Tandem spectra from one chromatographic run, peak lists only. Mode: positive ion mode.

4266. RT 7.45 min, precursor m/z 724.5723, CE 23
583.553 100
582.550 9
364.261 13
361.274 38
203.179 2

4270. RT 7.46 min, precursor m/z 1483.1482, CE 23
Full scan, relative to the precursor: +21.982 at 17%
766.620 6
765.616 84
761.588 2
760.585 23
718.576 3
184.073 100

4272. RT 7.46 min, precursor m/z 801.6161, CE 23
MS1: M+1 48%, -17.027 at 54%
801.616 23
184.073 100

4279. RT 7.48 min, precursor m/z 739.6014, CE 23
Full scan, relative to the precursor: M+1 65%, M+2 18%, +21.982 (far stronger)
739.600 25
697.477 4
599.500 3
184.073 100
164.008 4

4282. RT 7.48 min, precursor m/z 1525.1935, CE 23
788.602 4
787.598 9
783.571 3
782.566 4
768.627 6
767.623 16
766.620 21
765.616 16
764.608 4
763.595 9
762.591 17
761.589 18
760.584 10
728.525 2
198.089 2
186.077 3
185.077 12
184.073 100

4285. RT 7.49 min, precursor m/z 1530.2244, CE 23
788.600 4
787.598 8
783.569 2
782.565 4
773.588 8
772.584 7
768.626 10
767.623 27
766.619 29
765.616 18
761.589 7
760.585 9
198.089 2
186.077 3
185.077 11
184.073 100

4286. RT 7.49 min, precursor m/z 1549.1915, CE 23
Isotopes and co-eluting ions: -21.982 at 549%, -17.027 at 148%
1549.191 52
1166.892 2
790.619 3
789.614 35
788.602 16
787.598 20
785.583 2
784.582 20
783.570 15
782.567 13
777.614 3
774.599 2
772.585 4
766.618 3
765.616 18
761.588 4
760.584 28
729.529 4
728.525 5
724.496 3
723.493 4
198.089 3
185.077 2
184.073 100

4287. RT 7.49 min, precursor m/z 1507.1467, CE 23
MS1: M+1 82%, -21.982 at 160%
1507.160 14
1215.783 2
789.608 41
788.601 54
787.598 41
784.577 9
783.570 19
782.566 14
766.619 4
765.615 29
761.588 10
760.585 18
747.572 6
746.570 7
730.529 5
729.527 12
728.525 10
724.496 4
723.492 4
605.535 4
604.530 3
577.520 4
185.076 2
184.073 100

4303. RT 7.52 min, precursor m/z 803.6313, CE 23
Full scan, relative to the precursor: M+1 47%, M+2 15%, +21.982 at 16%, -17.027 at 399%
803.637 21
744.499 6
185.077 4
184.073 100

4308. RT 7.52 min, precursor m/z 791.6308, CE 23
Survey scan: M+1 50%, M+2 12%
791.630 24
606.554 3
185.077 5
184.073 100

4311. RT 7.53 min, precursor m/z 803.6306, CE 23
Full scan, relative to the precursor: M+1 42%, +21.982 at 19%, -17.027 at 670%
745.502 5
619.565 6
185.077 12
184.073 100

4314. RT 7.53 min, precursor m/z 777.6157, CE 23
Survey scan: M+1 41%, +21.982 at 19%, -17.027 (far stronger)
777.616 22
184.073 100

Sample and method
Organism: Homo sapiens
Acquired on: Thermo Orbitrap Exploris 240
Preparation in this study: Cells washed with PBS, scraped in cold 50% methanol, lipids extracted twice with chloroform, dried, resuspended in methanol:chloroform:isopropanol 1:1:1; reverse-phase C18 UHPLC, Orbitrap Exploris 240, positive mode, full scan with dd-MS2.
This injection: strain: HFF-hTERT fibroblasts; time: 72 hours post infection; treatment: HCMV infection (TB40/E-GFP); material: cultured fibroblast cells; chromatography: Reversed phase; Phenomenex Kinetex C18 (100 x 2.1mm,2.6um)
Title: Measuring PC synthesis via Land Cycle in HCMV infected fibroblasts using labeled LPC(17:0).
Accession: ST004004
